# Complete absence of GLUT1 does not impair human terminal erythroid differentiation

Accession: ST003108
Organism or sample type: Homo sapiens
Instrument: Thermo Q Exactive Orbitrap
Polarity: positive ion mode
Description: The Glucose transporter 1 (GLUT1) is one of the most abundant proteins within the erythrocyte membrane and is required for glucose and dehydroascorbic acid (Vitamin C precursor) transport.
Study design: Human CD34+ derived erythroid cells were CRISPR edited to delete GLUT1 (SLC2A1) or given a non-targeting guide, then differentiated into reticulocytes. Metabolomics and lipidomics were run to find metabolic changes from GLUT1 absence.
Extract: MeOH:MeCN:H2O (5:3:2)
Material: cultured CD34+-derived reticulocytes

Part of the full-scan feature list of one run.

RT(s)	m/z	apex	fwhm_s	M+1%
112	382.2711	7.7e4	11	-
112	178.9906	5.7e4	10	-
112	193.1222	5.5e4	11	-
112	207.0988	5.4e4	3	-
112	157.1223	5.2e4	6	-
112	227.1277	5.2e4	9	-
112	177.1273	4.7e4	7	-
112	142.1226	4.2e4	3	-
112	223.1329	4.1e4	7	-
112	207.1379	3.8e4	10	-
112	130.0863	3.7e4	2	-
112	215.9835	3.6e4	8	-
112	97.0766	3.3e4	8	-
112	209.1169	3.3e4	6	-
112	530.3239	3.2e4	12	-
112	128.9631	2.9e4	6	-
112	81.0455	2.7e4	8	-
112	371.2402	2.6e4	2	-
112	160.9836	2.6e4	5	-
112	142.9836	2.5e4	6	-
112	132.0353	2.5e4	5	-
112	92.0375	2.3e4	8	-
112	142.1106	2.3e4	4	-
112	155.9933	2.2e4	5	-
112	98.0718	2.2e4	7	-
112	207.1590	2.7e5	2	-
112	255.1126	2.1e5	2	-
112	261.0167	2.1e5	2	-
112	174.9567	2.0e5	8	-
112	522.3551	1.9e5	4	31
112	180.0654	1.9e5	2	-
112	367.2089	1.9e5	2	-
112	196.0968	1.6e5	3	-
112	279.2041	1.5e5	2	-
112	256.0966	1.2e5	2	-
112	229.1409	1.1e5	2	-
112	327.2161	1.0e5	2	-
112	184.0580	1.0e5	9	-
112	207.0174	9.8e4	6	-
112	240.1956	6.6e4	2	-
112	162.0549	5.7e4	2	-
112	291.1950	5.6e4	4	-
112	480.3445	5.3e4	4	-
112	466.3289	5.2e4	7	-
112	90.9773	4.8e4	9	-
112	239.1632	4.5e4	9	-
112	209.0128	4.3e4	6	-
112	307.1513	3.9e4	6	-
112	183.0098	3.7e4	6	-
112	544.3374	3.6e4	6	-
112	99.0142	3.5e4	4	-
112	221.1535	3.4e4	11	-
112	275.1959	3.4e4	2	-
112	265.1412	3.2e4	11	-
112	237.1094	3.1e4	5	-
112	497.3428	3.0e4	9	-
112	135.9256	2.8e4	7	-
112	397.2376	2.4e4	4	-
112	217.9793	2.3e4	3	-
113	528.1796	2.6e5	2	32
113	353.1164	1.9e5	2	-
113	159.0652	1.2e5	1	-
113	165.9909	1.1e5	8	-
113	251.1851	1.0e5	2	-
113	167.1068	9.1e4	4	-
113	502.2923	8.1e4	3	-
113	258.2062	6.9e4	2	-
113	233.0783	6.7e4	2	-
113	550.1616	6.6e4	2	-
113	280.1885	5.8e4	3	-
113	400.7636	4.8e4	7	-
113	235.1691	4.5e4	8	-
113	178.9493	3.8e4	7	-
113	108.5179	3.3e4	7	-
113	124.9646	2.5e4	7	-
113	191.1067	2.4e4	5	-
113	341.1956	3.1e5	2	-
113	238.1776	2.7e5	1	-
113	285.1330	2.6e5	2	-
113	183.0781	2.6e5	2	-
113	267.1224	2.0e5	2	-
113	363.1774	1.6e5	1	-
113	149.0597	8.5e4	2	-
113	217.0811	7.3e4	2	-
113	270.0631	6.0e4	2	-
113	233.1535	3.1e4	5	-
113	213.1848	3.0e4	6	-
114	357.0876	2.1e5	2	-
114	195.1019	2.1e5	2	-
114	213.1123	1.7e5	2	-
114	149.0961	1.6e5	2	-
114	235.0940	1.3e5	2	-
114	85.0655	9.8e4	2	-
114	121.1014	9.2e4	10	-
114	114.0376	8.6e4	2	-
114	323.1847	6.4e4	2	-
114	296.2557	5.6e4	2	-
114	201.1484	4.8e4	2	-
114	225.1122	3.7e4	6	-
114	241.1797	3.1e4	9	-
114	165.1274	2.5e5	2	-
114	318.2999	1.7e5	2	-
114	147.1168	1.7e5	2	-
114	163.1480	1.4e5	2	-
114	181.1586	1.3e5	2	-
114	301.2846	1.2e5	2	-
114	139.1117	9.7e4	6	-
114	209.1535	8.8e4	7	-
114	290.2686	8.4e4	2	-
114	245.2221	8.0e4	2	-
114	182.9618	7.4e4	13	-
114	195.1144	7.0e4	2	-
114	124.1123	5.8e4	2	-
114	238.1201	5.6e4	2	-
114	152.0164	4.6e4	4	-
114	191.1429	4.1e4	4	-
114	111.1172	4.1e4	2	-
114	173.1172	3.6e4	2	-
114	119.0858	3.2e4	11	-
114	312.2166	2.9e4	3	-
114	401.7608	2.2e4	4	-
114	90.0920	1.9e4	11	-
114	282.1463	1.4e5	2	-
114	289.2481	1.0e5	2	-
114	288.1541	1.0e5	2	-
114	227.1641	9.8e4	2	-
114	207.1239	8.8e4	2	-
114	389.2503	8.8e4	2	-
114	367.2687	8.8e4	2	-
114	163.9905	4.8e4	12	-
114	173.1324	4.0e4	3	-
114	290.2109	3.8e4	2	-
114	687.2147	3.0e4	4	-
114	291.1565	2.1e4	13	-
115	387.2736	2.1e5	2	24
115	151.1117	1.9e5	4	-
115	405.2842	1.6e5	2	-
115	254.2475	1.1e5	2	-
115	369.2632	5.7e4	2	-
115	287.1388	5.5e4	2	-
115	422.3104	5.1e4	2	-
115	401.2650	2.7e4	5	-
115	347.1597	2.2e4	2	-
115	202.1257	2.0e4	7	-
115	145.1043	1.7e5	9	-
115	223.9882	1.4e5	14	-
115	163.1148	1.0e5	10	-
115	187.1303	6.5e4	7	-
115	329.2697	5.9e4	9	-
115	399.7634	3.3e4	8	-
115	304.2842	3.2e4	2	-
115	506.3594	2.4e4	3	-
115	245.2108	2.0e4	2	-
116	326.2322	6.1e4	2	-
116	102.0374	5.9e4	9	-
116	398.3400	5.1e4	9	-
116	348.1835	4.6e4	2	-
116	610.3343	2.5e4	5	-
116	697.5244	2.1e4	4	-
116	583.3232	1.9e4	5	-
116	353.2795	1.8e5	2	22
116	375.2614	1.4e5	2	-
116	536.3359	1.1e5	2	-
116	526.3135	3.1e4	9	-
116	205.0170	2.0e4	8	-
116	344.2065	1.9e4	2	-
116	216.1415	1.7e4	3	-
116	230.2114	2.4e5	2	-
116	365.2774	1.6e5	1	-
116	240.2320	1.1e5	1	-
116	298.2737	1.0e5	2	-
116	240.1956	7.7e4	2	-
116	258.2062	7.5e4	3	-
116	227.2003	7.1e4	3	-
116	252.1931	6.1e4	2	-
116	215.1641	5.9e4	3	-
116	280.2632	4.7e4	2	-
116	249.1847	4.5e4	3	-
116	375.1551	4.5e4	2	-
116	127.0939	3.3e4	9	-
116	258.1699	3.3e4	2	-
116	140.0889	3.0e4	7	-
116	136.0757	2.8e4	5	-
116	177.1637	2.4e4	3	-
116	175.1117	2.3e4	4	-
116	601.3343	1.9e4	3	-
117	352.2244	3.0e5	2	-
117	343.7871	2.0e5	8	-
117	197.1535	1.9e5	3	-
117	675.5427	1.8e5	12	46
117	272.2581	1.6e5	2	20
117	179.1429	1.4e5	2	-
117	255.1125	1.1e5	2	-
117	161.1324	9.3e4	2	-
117	191.1038	6.6e4	2	-
117	285.2897	5.2e4	3	-
117	141.1272	4.6e4	6	-
117	624.3499	3.7e4	11	-
117	330.2273	3.7e4	9	-
117	774.5641	3.5e4	12	-
117	286.2738	3.4e4	2	-
117	689.5582	3.3e4	9	-
117	329.7714	3.2e4	9	-
117	237.1847	3.1e4	18	-
117	289.2009	3.0e4	9	-
117	241.1432	2.8e4	9	-
117	286.2011	2.7e4	2	-
117	263.1252	2.4e4	2	-
117	255.1952	2.3e4	4	-
117	400.2652	2.3e4	3	-
117	407.3455	1.9e4	5	-
117	503.2956	1.8e4	2	-
117	88.1127	1.8e4	5	-
117	320.2945	7.3e4	3	-
117	144.1383	7.3e4	2	-
117	345.1441	5.2e4	4	-
117	209.1174	4.1e4	3	-
117	181.0494	3.5e4	2	-
117	259.1688	3.4e4	2	-
117	532.3371	2.8e4	6	-
118	510.3551	1.9e5	6	29
118	325.3210	7.7e4	2	-
118	277.2158	5.7e4	3	-
118	235.1309	4.1e4	3	-
118	139.0389	3.7e4	2	-
118	376.3054	3.2e4	2	-
118	205.1223	3.0e4	8	-
118	341.2505	2.9e4	10	-
118	340.2479	2.9e4	2	-
118	311.3053	2.8e4	2	-
118	221.1164	1.9e4	3	-
118	281.0508	1.8e5	2	-
118	405.2842	1.5e5	2	-
118	322.0770	1.4e5	2	-
118	341.1751	1.3e5	2	-
118	299.0614	1.1e5	2	-
118	299.1098	1.1e5	2	-
118	107.0495	9.8e4	2	-
118	267.0964	7.4e4	2	-
118	277.1279	7.3e4	2	-
118	367.2951	7.2e4	2	-
118	270.3152	7.1e4	1	-
118	389.2770	5.6e4	2	-
118	339.0539	5.0e4	2	-
118	185.1174	4.8e4	2	-
118	149.0597	3.6e4	2	-
118	225.1847	3.2e4	6	-
118	282.0497	3.2e4	2	-
118	155.1429	3.0e4	9	-
118	346.3102	2.6e4	3	-
118	199.0753	2.0e4	3	-
118	434.0494	2.0e4	6	-
119	282.2788	2.3e5	2	-
119	313.3209	2.1e5	2	20
119	225.1959	5.9e4	1	-
119	110.5220	4.6e4	2	-
119	338.2603	2.5e4	2	-
119	422.3257	2.4e4	2	-
119	241.2157	2.0e4	2	-
119	372.3104	2.0e5	2	29
119	233.1145	7.9e4	2	-
119	284.2944	5.2e4	2	-
119	240.2684	4.4e4	2	-
119	237.1469	4.3e4	11	-
119	103.0758	2.9e4	2	-
119	836.6635	1.5e4	3	-
119	254.2112	1.6e5	2	-
119	272.2580	1.3e5	2	-
119	836.6002	1.2e5	11	48
119	272.2217	1.2e5	2	-
119	269.1281	9.7e4	2	-
119	256.2631	7.8e4	2	-
119	151.1481	7.5e4	2	-
119	354.3181	6.1e4	13	-
119	684.1629	5.5e4	3	-
119	261.1095	5.0e4	2	-
119	163.0752	3.8e4	2	-
119	342.2776	3.8e4	11	54
119	669.1787	3.7e4	4	-
119	397.3232	3.4e4	6	-
119	730.5380	3.4e4	11	-
119	162.0548	3.2e4	2	-
119	674.1338	2.3e4	2	-
119	269.2108	2.3e4	4	-
119	263.1627	2.1e4	8	-
120	398.3262	2.5e5	2	24
120	69.0707	2.2e5	2	-
120	373.2732	1.9e5	2	-
120	273.2533	1.7e5	2	-
120	191.1276	1.4e5	2	-
120	426.3207	1.4e5	2	-
120	266.1513	1.3e5	2	-
120	194.0811	1.2e5	2	-
120	355.2625	1.1e5	2	-
120	354.2633	9.4e4	2	-
120	388.2451	8.5e4	2	-
120	80.0502	7.8e4	2	-
120	614.1805	7.3e4	3	-
120	210.1851	6.9e4	2	-
120	229.1799	6.1e4	2	-
120	73.0292	5.4e4	2	-
120	82.0658	4.4e4	2	-
120	165.1637	4.2e4	2	-
120	400.2220	4.1e4	2	-
120	376.2453	3.7e4	2	-
120	97.1017	2.6e4	8	-
120	183.1743	2.4e4	2	-
120	503.2956	1.9e4	3	-
120	386.3259	1.7e5	2	-
120	448.3415	7.0e4	2	-
120	133.1012	6.7e4	2	-
120	347.3051	5.7e4	2	-
120	262.2526	4.6e4	2	-
121	137.0596	2.8e5	2	-
121	264.0898	2.2e5	2	-
121	225.0427	1.6e5	2	-
121	263.0558	1.2e5	2	-
121	115.1120	1.2e5	2	-
121	351.3364	1.1e5	2	-
121	193.1223	1.0e5	2	-
121	729.5894	8.6e4	10	44
121	678.4694	8.1e4	4	55
121	237.1118	6.8e4	2	-
121	369.3471	6.1e4	2	-
121	366.2400	5.9e4	2	-
121	594.4120	5.6e4	4	-
121	119.0494	5.4e4	2	-
121	636.4224	4.0e4	3	44
121	348.3256	3.8e4	3	-
121	302.2686	2.6e4	2	-
121	195.1014	1.9e4	2	-
121	775.5671	1.8e4	7	-
121	816.6948	1.6e4	4	-
121	850.5785	1.5e4	3	-
121	403.2926	2.8e5	2	23
121	298.3464	2.4e5	2	23
121	371.3627	7.5e4	2	-
121	253.1793	6.5e4	2	-
121	271.1899	5.8e4	2	-
121	135.0804	5.0e4	2	-
121	275.1636	5.0e4	3	-
121	339.3365	4.7e4	3	-
121	269.1743	4.3e4	2	-
121	293.1741	2.7e5	3	18
121	203.1064	2.4e5	2	-
121	412.3414	1.8e5	2	23
121	279.0929	1.8e5	2	-
121	109.0651	1.5e5	2	-
121	450.3570	1.0e5	2	-
121	221.1170	8.1e4	2	-
121	165.0546	5.3e4	1	-
121	312.2165	5.1e4	2	-
121	177.1635	4.7e4	2	-
121	346.3310	4.2e4	2	-
121	283.1899	3.7e4	5	-
121	700.4511	2.1e4	5	-
122	295.2263	3.0e5	2	20
122	313.2368	1.9e5	2	28
122	815.4902	1.7e5	1	-
122	149.0596	9.6e4	2	-
122	729.4169	7.7e4	2	-
122	246.6055	7.2e4	2	-
122	119.0705	5.9e4	1	-
122	159.0803	4.6e4	2	-
122	369.2031	4.0e4	1	-
122	185.1535	2.3e4	3	-
122	351.2141	2.3e4	9	-
122	395.2424	1.8e5	2	22
122	219.1748	1.2e5	2	-
122	477.3651	1.1e5	2	-
122	455.3837	9.5e4	1	-
122	309.1691	7.6e4	2	-
122	423.2344	7.6e4	2	-
122	573.0310	6.9e4	1	-
122	717.5890	5.9e4	13	50
122	571.0336	5.7e4	1	-
122	366.3361	5.6e4	1	-
122	595.0126	5.4e4	1	-
122	593.0159	4.7e4	1	-
122	205.1221	4.6e4	2	-
122	223.1690	4.5e4	14	-
122	91.0546	3.0e4	4	-
122	477.1985	2.8e4	1	-
122	377.2305	2.7e4	2	-
122	800.5791	2.7e4	7	-
122	322.2581	1.6e4	7	-
122	731.6003	1.6e4	4	-
122	314.3412	1.5e5	1	-
122	811.6671	1.3e5	12	44
122	240.1955	1.2e5	1	-
122	746.6042	1.0e5	11	53
122	417.2241	9.3e4	2	-
122	262.1773	5.5e4	1	-
122	785.6471	5.4e4	8	55
122	733.5563	4.8e4	11	35
122	368.2789	4.3e4	2	-
122	772.5492	3.5e4	4	-
122	787.6661	3.5e4	7	-
122	724.5235	2.9e4	13	-
122	487.2273	2.1e4	1	-
